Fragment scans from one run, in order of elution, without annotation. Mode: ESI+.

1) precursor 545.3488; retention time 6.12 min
(181.105 | 4)
(184.125 | 18)
(226.235 | 5)
(283.336 | 12)
(369.302 | 4)
(372.461 | 5)
(383.046 | 5)
(385.368 | 5)
(415.331 | 7)
(443.357 | 7)
(450.449 | 5)
(454.390 | 5)
(471.543 | 9)
(488.508 | 5)
(490.413 | 7)
(499.530 | 8)
(501.475 | 11)
(509.699 | 8)
(510.501 | 10)
(526.375 | 100)
(527.433 | 81)
(528.466 | 27)

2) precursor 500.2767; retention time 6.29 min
(267.306 | 2)
(285.242 | 3)
(359.291 | 29)
(439.289 | 3)
(441.314 | 4)
(465.375 | 3)
(482.360 | 100)
(483.344 | 17)

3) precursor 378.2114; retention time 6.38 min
(97.080 | 53)
(99.031 | 62)
(101.119 | 37)
(111.020 | 22)
(113.102 | 50)
(123.098 | 40)
(125.051 | 15)
(141.152 | 38)
(142.110 | 18)
(155.056 | 15)
(157.132 | 41)
(170.971 | 15)
(231.275 | 17)
(248.204 | 50)
(290.323 | 15)
(318.310 | 18)
(320.279 | 28)
(342.136 | 20)
(343.213 | 21)
(359.414 | 56)
(360.405 | 100)
(361.283 | 99)

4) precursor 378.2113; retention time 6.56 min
(97.067 | 44)
(99.039 | 51)
(101.134 | 26)
(113.069 | 41)
(115.091 | 47)
(123.143 | 23)
(137.121 | 17)
(139.120 | 12)
(142.137 | 11)
(151.132 | 11)
(157.158 | 45)
(231.230 | 12)
(248.161 | 32)
(290.315 | 9)
(311.345 | 8)
(318.246 | 24)
(332.380 | 13)
(342.330 | 11)
(343.263 | 21)
(359.340 | 38)
(360.312 | 100)
(361.323 | 76)

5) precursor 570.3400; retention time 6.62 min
(104.107 | 35)
(105.110 | 7)
(125.000 | 3)
(184.073 | 100)
(185.077 | 23)
(186.078 | 4)
(551.332 | 12)
(570.348 | 3)

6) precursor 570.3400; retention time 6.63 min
(184.102 | 18)
(185.088 | 4)
(551.400 | 100)
(552.358 | 21)

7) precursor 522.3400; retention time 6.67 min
(104.107 | 3)
(184.073 | 100)
(185.077 | 35)
(186.077 | 26)
(504.335 | 2)

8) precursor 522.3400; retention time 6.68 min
(125.100 | 2)
(184.112 | 94)
(185.086 | 37)
(186.081 | 22)
(502.440 | 4)
(503.480 | 37)
(504.422 | 100)
(505.076 | 4)

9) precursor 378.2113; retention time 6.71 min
(99.112 | 58)
(101.103 | 21)
(111.098 | 34)
(113.114 | 39)
(115.093 | 49)
(123.102 | 22)
(137.164 | 12)
(141.160 | 30)
(142.123 | 11)
(155.185 | 16)
(171.153 | 11)
(195.156 | 10)
(231.205 | 10)
(248.255 | 28)
(279.281 | 10)
(289.356 | 15)
(318.277 | 25)
(341.407 | 13)
(342.340 | 13)
(359.372 | 37)
(360.330 | 100)
(361.290 | 83)

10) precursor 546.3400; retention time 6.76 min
(104.107 | 43)
(105.110 | 12)
(184.073 | 100)
(185.077 | 29)
(186.077 | 13)
(527.332 | 9)
(528.335 | 8)
(546.345 | 24)

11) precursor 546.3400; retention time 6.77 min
(184.080 | 22)
(185.084 | 6)
(527.408 | 100)
(528.365 | 27)
(529.411 | 4)

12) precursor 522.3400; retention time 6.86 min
(184.072 | 36)
(185.065 | 14)
(186.059 | 5)
(502.383 | 3)
(503.357 | 100)
(504.363 | 89)

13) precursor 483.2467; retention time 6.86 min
(104.107 | 38)
(146.982 | 30)
(184.073 | 100)
(185.077 | 3)
(258.110 | 2)
(299.258 | 4)
(337.274 | 15)
(439.222 | 4)
(464.313 | 9)
(483.248 | 89)

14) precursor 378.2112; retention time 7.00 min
(95.112 | 18)
(97.082 | 39)
(99.035 | 50)
(101.109 | 39)
(109.128 | 13)
(113.056 | 41)
(123.155 | 23)
(125.124 | 12)
(131.086 | 11)
(137.134 | 11)
(141.023 | 35)
(157.131 | 28)
(159.137 | 11)
(248.185 | 28)
(290.358 | 17)
(315.290 | 15)
(318.275 | 19)
(342.410 | 18)
(343.218 | 16)
(359.345 | 35)
(360.353 | 100)
(361.207 | 53)

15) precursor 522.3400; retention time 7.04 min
(104.107 | 43)
(105.110 | 12)
(167.979 | 10)
(184.073 | 100)
(185.077 | 40)
(186.078 | 29)
(457.402 | 2)
(458.406 | 4)
(461.204 | 39)
(468.385 | 2)
(486.404 | 2)
(504.333 | 9)
(522.346 | 27)

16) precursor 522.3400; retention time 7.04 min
(184.077 | 20)
(185.084 | 8)
(186.077 | 5)
(458.520 | 2)
(461.255 | 23)
(468.479 | 2)
(485.490 | 4)
(486.492 | 4)
(502.425 | 4)
(503.448 | 27)
(504.391 | 100)
(505.149 | 4)

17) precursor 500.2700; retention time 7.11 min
(377.298 | 2)
(439.267 | 100)
(457.236 | 83)
(457.967 | 2)
(481.456 | 3)
(482.332 | 20)
(483.294 | 7)

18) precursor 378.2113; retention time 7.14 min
(99.071 | 57)
(101.138 | 19)
(111.086 | 28)
(113.044 | 32)
(115.047 | 43)
(123.062 | 26)
(137.174 | 13)
(141.102 | 25)
(153.144 | 9)
(155.185 | 21)
(157.046 | 32)
(171.086 | 12)
(181.211 | 11)
(231.222 | 15)
(248.088 | 29)
(289.249 | 13)
(318.239 | 22)
(320.213 | 9)
(343.290 | 18)
(359.358 | 40)
(360.348 | 100)
(361.204 | 58)

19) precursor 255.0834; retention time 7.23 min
(121.127 | 2)
(123.161 | 5)
(125.161 | 3)
(137.028 | 3)
(141.088 | 2)
(153.178 | 3)
(167.153 | 8)
(171.105 | 2)
(177.122 | 3)
(179.154 | 2)
(181.094 | 3)
(183.111 | 3)
(195.132 | 54)
(197.091 | 7)
(199.020 | 5)
(209.169 | 18)
(213.169 | 5)
(219.159 | 20)
(227.152 | 5)
(237.199 | 100)

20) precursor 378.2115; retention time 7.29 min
(97.109 | 37)
(99.018 | 58)
(101.059 | 28)
(109.119 | 15)
(111.123 | 27)
(113.079 | 33)
(115.130 | 53)
(123.089 | 28)
(130.976 | 13)
(141.037 | 33)
(155.131 | 13)
(157.129 | 43)
(159.166 | 15)
(195.183 | 15)
(248.078 | 43)
(318.215 | 43)
(319.208 | 14)
(342.301 | 21)
(343.321 | 24)
(359.317 | 30)
(360.245 | 94)
(361.167 | 100)

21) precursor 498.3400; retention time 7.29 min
(104.106 | 5)
(184.073 | 100)
(185.077 | 41)
(186.077 | 32)
(480.337 | 4)
(498.337 | 7)

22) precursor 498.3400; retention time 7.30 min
(184.094 | 100)
(185.075 | 33)
(186.081 | 13)
(478.437 | 4)
(479.397 | 98)
(480.388 | 53)

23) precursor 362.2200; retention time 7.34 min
(97.079 | 14)
(98.976 | 22)
(101.117 | 9)
(111.093 | 5)
(113.130 | 15)
(115.044 | 7)
(123.117 | 9)
(151.053 | 4)
(157.121 | 16)
(181.132 | 4)
(231.153 | 5)
(232.154 | 5)
(243.279 | 5)
(285.122 | 7)
(302.233 | 6)
(311.215 | 6)
(317.208 | 6)
(326.363 | 4)
(327.262 | 11)
(343.319 | 8)
(344.261 | 25)
(345.181 | 100)

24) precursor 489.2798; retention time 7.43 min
(239.187 | 7)
(265.212 | 7)
(303.326 | 6)
(357.088 | 5)
(359.311 | 6)
(367.196 | 21)
(368.279 | 15)
(375.247 | 8)
(377.047 | 7)
(401.198 | 14)
(429.269 | 25)
(431.282 | 11)
(433.219 | 9)
(443.331 | 6)
(445.520 | 11)
(447.456 | 7)
(453.309 | 13)
(454.317 | 6)
(470.451 | 18)
(471.384 | 100)
(472.306 | 35)
(480.805 | 23)

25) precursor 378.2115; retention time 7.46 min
(95.116 | 23)
(97.135 | 32)
(99.102 | 43)
(109.150 | 13)
(115.132 | 32)
(123.153 | 28)
(137.074 | 15)
(141.104 | 24)
(142.138 | 12)
(157.171 | 34)
(159.108 | 15)
(181.215 | 11)
(195.211 | 13)
(248.195 | 22)
(289.327 | 11)
(290.267 | 11)
(318.276 | 21)
(342.079 | 15)
(343.206 | 23)
(359.341 | 25)
(360.256 | 100)
(361.168 | 76)

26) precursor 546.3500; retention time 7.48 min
(104.107 | 41)
(146.982 | 39)
(147.985 | 4)
(184.073 | 100)
(258.110 | 2)
(339.288 | 4)
(340.292 | 11)
(341.295 | 5)
(485.262 | 5)
(486.267 | 34)
(487.270 | 20)
(528.344 | 10)
(546.354 | 33)

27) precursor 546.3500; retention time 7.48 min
(184.097 | 21)
(373.287 | 2)
(416.318 | 2)
(469.262 | 3)
(485.356 | 13)
(486.376 | 100)
(487.339 | 53)
(488.359 | 3)
(510.271 | 2)
(511.309 | 9)
(527.689 | 7)
(528.450 | 85)
(529.417 | 41)

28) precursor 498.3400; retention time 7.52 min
(104.107 | 38)
(105.110 | 11)
(184.073 | 100)
(185.077 | 32)
(186.077 | 14)
(314.277 | 3)
(479.332 | 7)
(480.335 | 5)
(498.345 | 11)

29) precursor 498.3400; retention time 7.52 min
(185.140 | 11)
(479.487 | 100)
(480.270 | 28)

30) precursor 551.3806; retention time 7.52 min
(146.982 | 100)
(346.333 | 57)
(368.315 | 6)
(491.301 | 3)
(492.307 | 97)
(551.382 | 19)

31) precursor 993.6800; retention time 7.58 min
(104.107 | 64)
(105.110 | 12)
(184.073 | 100)
(185.077 | 19)
(186.078 | 6)
(258.110 | 3)
(478.329 | 8)
(479.332 | 12)
(480.335 | 7)
(496.340 | 49)
(497.343 | 73)
(498.345 | 48)

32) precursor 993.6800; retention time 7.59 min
(478.352 | 11)
(479.377 | 16)
(480.387 | 7)
(496.417 | 78)
(497.408 | 100)
(498.386 | 44)
(510.381 | 5)
(511.406 | 8)
(512.391 | 3)
(599.512 | 23)
(600.489 | 44)
(601.487 | 26)

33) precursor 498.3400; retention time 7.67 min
(104.107 | 43)
(105.110 | 14)
(184.073 | 100)
(185.077 | 36)
(186.077 | 21)
(479.331 | 4)
(480.334 | 9)
(498.345 | 21)

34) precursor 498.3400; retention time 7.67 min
(104.088 | 7)
(105.115 | 3)
(184.091 | 30)
(185.062 | 9)
(186.067 | 3)
(479.383 | 100)
(480.353 | 50)

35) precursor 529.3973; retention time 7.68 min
(104.107 | 41)
(184.073 | 100)
(185.077 | 3)
(258.110 | 3)
(346.334 | 4)
(511.389 | 10)
(529.399 | 16)

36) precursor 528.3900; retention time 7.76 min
(104.107 | 41)
(184.073 | 100)
(258.110 | 2)
(510.382 | 12)
(528.393 | 37)

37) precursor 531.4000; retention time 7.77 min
(104.107 | 39)
(105.110 | 12)
(125.000 | 2)
(184.073 | 100)
(185.077 | 34)
(186.077 | 19)
(512.391 | 6)
(513.395 | 9)
(531.403 | 16)

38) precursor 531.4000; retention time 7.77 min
(184.094 | 23)
(185.081 | 6)
(512.482 | 100)
(513.447 | 32)

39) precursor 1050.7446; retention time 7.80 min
(104.107 | 58)
(125.000 | 2)
(184.073 | 100)
(185.077 | 3)
(258.110 | 3)
(504.344 | 9)
(511.388 | 9)
(522.355 | 48)
(523.358 | 9)
(529.398 | 49)
(530.402 | 8)

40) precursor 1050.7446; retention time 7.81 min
(504.443 | 16)
(511.494 | 17)
(522.443 | 100)
(523.452 | 3)
(528.622 | 6)
(529.480 | 100)
(530.098 | 3)
(536.460 | 7)
(543.502 | 8)
(625.568 | 39)
(631.801 | 3)
(632.602 | 37)
(991.934 | 2)

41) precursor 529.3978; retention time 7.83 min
(104.107 | 40)
(105.110 | 7)
(184.073 | 100)
(185.077 | 17)
(347.336 | 2)
(511.388 | 3)
(512.391 | 8)
(529.397 | 3)

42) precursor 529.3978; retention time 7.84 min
(184.049 | 43)
(185.084 | 6)
(511.494 | 83)
(512.428 | 100)
(513.124 | 2)

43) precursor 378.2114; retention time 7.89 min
(85.102 | 16)
(97.132 | 47)
(111.115 | 37)
(113.116 | 43)
(115.104 | 48)
(125.150 | 12)
(137.163 | 16)
(141.060 | 32)
(142.117 | 13)
(155.185 | 23)
(157.140 | 62)
(195.130 | 38)
(196.159 | 15)
(248.208 | 35)
(287.211 | 12)
(290.296 | 12)
(303.290 | 13)
(318.348 | 19)
(320.285 | 12)
(343.226 | 23)
(360.373 | 100)
(361.243 | 87)

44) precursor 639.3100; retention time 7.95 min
(337.023 | 4)
(338.027 | 3)
(339.028 | 2)
(393.086 | 6)
(394.089 | 9)
(395.091 | 8)
(470.119 | 2)
(471.123 | 3)
(525.179 | 4)
(526.183 | 18)
(527.186 | 31)
(581.242 | 3)
(582.246 | 36)
(583.248 | 100)
(639.311 | 15)

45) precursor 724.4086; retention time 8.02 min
(406.056 | 42)
(480.424 | 53)
(481.482 | 32)
(533.505 | 47)
(534.513 | 30)
(536.371 | 33)
(551.678 | 45)
(593.466 | 43)
(594.483 | 37)
(635.243 | 71)
(636.440 | 35)
(647.608 | 34)
(662.618 | 35)
(663.407 | 78)
(666.606 | 50)
(688.819 | 36)
(689.703 | 62)
(690.904 | 40)
(705.690 | 55)
(706.650 | 100)
(707.630 | 46)
(715.784 | 35)

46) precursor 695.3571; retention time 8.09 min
(184.160 | 82)
(293.224 | 30)
(305.254 | 21)
(307.830 | 36)
(392.162 | 23)
(395.321 | 23)
(397.430 | 31)
(411.276 | 19)
(421.336 | 22)
(439.251 | 36)
(451.416 | 32)
(493.443 | 53)
(549.420 | 29)
(565.390 | 31)
(607.537 | 38)
(619.547 | 31)
(637.307 | 32)
(660.535 | 23)
(676.351 | 19)
(677.659 | 100)
(678.577 | 38)
(686.911 | 96)

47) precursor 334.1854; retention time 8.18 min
(97.114 | 27)
(99.095 | 34)
(109.129 | 17)
(111.082 | 10)
(113.092 | 21)
(115.121 | 26)
(123.105 | 20)
(125.134 | 10)
(127.126 | 10)
(141.089 | 13)
(149.073 | 14)
(157.067 | 26)
(167.055 | 10)
(169.090 | 21)
(171.093 | 26)
(204.001 | 15)
(215.149 | 23)
(274.043 | 20)
(276.237 | 11)
(298.977 | 20)
(316.259 | 66)
(317.154 | 100)

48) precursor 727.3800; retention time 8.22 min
(369.181 | 11)
(557.214 | 4)
(613.268 | 35)
(668.721 | 2)
(669.331 | 100)
(727.383 | 48)

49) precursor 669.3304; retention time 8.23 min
(181.026 | 21)
(189.031 | 3)
(227.047 | 3)
(245.094 | 8)
(283.109 | 12)
(313.120 | 32)
(339.172 | 3)
(353.188 | 2)
(369.182 | 100)
(383.198 | 4)
(501.143 | 4)
(557.206 | 52)
(613.269 | 81)
(669.331 | 34)

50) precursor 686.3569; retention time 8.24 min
(386.310 | 3)
(401.346 | 3)
(556.133 | 2)
(651.465 | 3)
(667.963 | 3)
(668.793 | 7)
(669.548 | 100)

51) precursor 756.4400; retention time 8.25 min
(133.086 | 6)
(154.154 | 2)
(154.845 | 2)
(184.073 | 4)
(195.100 | 3)
(263.903 | 3)
(309.127 | 2)
(328.401 | 3)
(369.182 | 15)
(385.779 | 2)
(418.999 | 2)
(447.965 | 2)
(507.000 | 3)
(557.209 | 8)
(613.269 | 46)
(614.262 | 3)
(618.430 | 2)
(669.330 | 100)
(670.332 | 6)
(697.400 | 5)
(698.403 | 4)
(756.441 | 14)

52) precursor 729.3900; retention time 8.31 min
(513.333 | 2)
(599.458 | 3)
(641.491 | 4)
(669.476 | 19)
(670.505 | 84)
(671.476 | 100)
(685.334 | 3)
(711.564 | 6)

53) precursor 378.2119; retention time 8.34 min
(97.095 | 18)
(99.090 | 27)
(113.098 | 13)
(115.115 | 23)
(123.003 | 14)
(125.049 | 6)
(141.105 | 13)
(142.150 | 8)
(151.117 | 13)
(155.182 | 5)
(157.198 | 25)
(230.944 | 7)
(248.250 | 21)
(303.357 | 5)
(318.070 | 12)
(319.271 | 100)
(320.271 | 7)
(333.241 | 5)
(343.299 | 14)
(359.440 | 18)
(360.266 | 56)
(361.223 | 48)

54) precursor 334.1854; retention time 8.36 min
(99.127 | 25)
(101.061 | 33)
(109.069 | 28)
(113.075 | 36)
(115.127 | 20)
(123.147 | 14)
(125.155 | 9)
(141.124 | 9)
(149.184 | 19)
(151.125 | 12)
(155.073 | 11)
(167.133 | 13)
(169.189 | 33)
(171.198 | 29)
(199.158 | 9)
(215.190 | 10)
(257.029 | 20)
(274.255 | 22)
(298.254 | 13)
(299.165 | 20)
(316.291 | 100)
(317.179 | 98)

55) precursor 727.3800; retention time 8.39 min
(123.041 | 9)
(137.057 | 9)
(150.818 | 3)
(181.084 | 6)
(195.099 | 7)
(198.209 | 4)
(209.079 | 7)
(223.095 | 6)
(234.237 | 4)
(237.108 | 7)
(253.101 | 5)
(266.942 | 4)
(314.269 | 4)
(325.159 | 4)
(369.181 | 7)
(377.189 | 4)
(398.486 | 4)
(422.028 | 3)
(613.267 | 30)
(669.330 | 100)
(702.514 | 4)
(727.382 | 49)

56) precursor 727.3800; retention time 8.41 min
(309.272 | 2)
(367.279 | 3)
(369.268 | 2)
(425.308 | 2)
(453.426 | 2)
(483.354 | 3)
(497.161 | 2)
(539.460 | 3)
(597.476 | 6)
(639.468 | 5)
(653.446 | 2)
(667.396 | 5)
(669.377 | 100)
(692.642 | 2)
(708.711 | 2)
(709.503 | 9)
(710.495 | 4)

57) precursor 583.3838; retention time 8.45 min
(219.189 | 100)
(237.083 | 3)
(253.149 | 3)
(265.138 | 3)
(283.264 | 3)
(295.203 | 2)
(339.202 | 5)
(351.340 | 3)
(353.221 | 2)
(367.040 | 3)
(425.258 | 2)
(453.233 | 8)
(495.316 | 5)
(509.300 | 3)
(510.385 | 3)
(523.264 | 8)
(524.376 | 2)
(525.368 | 6)
(527.285 | 6)
(537.397 | 3)
(565.364 | 15)
(566.396 | 8)

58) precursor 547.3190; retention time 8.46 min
(387.457 | 6)
(403.277 | 5)
(415.306 | 6)
(417.275 | 15)
(433.431 | 8)
(435.358 | 3)
(459.373 | 9)
(471.397 | 4)
(483.445 | 4)
(485.490 | 5)
(487.336 | 23)
(488.378 | 8)
(489.368 | 8)
(493.504 | 4)
(501.440 | 5)
(503.347 | 6)
(511.515 | 11)
(512.376 | 8)
(528.693 | 20)
(529.521 | 100)
(530.384 | 35)
(538.373 | 4)

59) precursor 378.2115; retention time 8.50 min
(97.121 | 40)
(99.131 | 42)
(101.053 | 19)
(111.151 | 28)
(113.097 | 41)
(115.121 | 34)
(123.103 | 27)
(137.163 | 13)
(141.114 | 32)
(142.124 | 15)
(151.110 | 25)
(157.099 | 28)
(195.220 | 26)
(248.162 | 28)
(315.273 | 21)
(318.028 | 25)
(319.288 | 27)
(333.415 | 15)
(342.173 | 14)
(343.231 | 28)
(360.357 | 88)
(361.184 | 100)

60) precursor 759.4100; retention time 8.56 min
(184.073 | 11)
(241.062 | 6)
(245.093 | 10)
(301.155 | 3)
(371.197 | 6)
(401.208 | 100)
(402.212 | 8)
(645.295 | 3)
(701.357 | 42)
(702.361 | 6)

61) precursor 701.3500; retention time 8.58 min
(189.031 | 5)
(241.063 | 15)
(245.094 | 24)
(301.156 | 4)
(315.136 | 2)
(345.146 | 2)
(371.198 | 4)
(401.208 | 100)
(402.212 | 11)
(701.358 | 8)

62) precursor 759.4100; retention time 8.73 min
(123.041 | 12)
(133.086 | 6)
(137.057 | 7)
(149.045 | 6)
(181.083 | 10)
(184.073 | 90)
(185.077 | 6)
(195.099 | 10)
(237.111 | 5)
(245.093 | 10)
(267.120 | 5)
(281.052 | 10)
(283.262 | 45)
(284.266 | 26)
(299.062 | 8)
(355.066 | 5)
(356.069 | 5)
(359.026 | 6)
(371.199 | 5)
(401.208 | 100)
(416.037 | 7)
(701.358 | 35)

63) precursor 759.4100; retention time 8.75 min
(184.044 | 4)
(281.109 | 3)
(283.263 | 7)
(311.248 | 3)
(327.340 | 3)
(429.280 | 3)
(503.164 | 3)
(504.271 | 4)
(513.429 | 2)
(515.371 | 2)
(571.375 | 3)
(629.409 | 8)
(661.534 | 4)
(671.589 | 4)
(698.952 | 3)
(699.625 | 5)
(701.439 | 100)
(715.067 | 2)
(724.617 | 3)
(740.955 | 5)
(741.654 | 19)
(742.698 | 9)

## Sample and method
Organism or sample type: Homo sapiens
Instrument: LTQ Velos ETD
Material: blood plasma
Method: LC-MS/MS lipidomics, positive mode
Project: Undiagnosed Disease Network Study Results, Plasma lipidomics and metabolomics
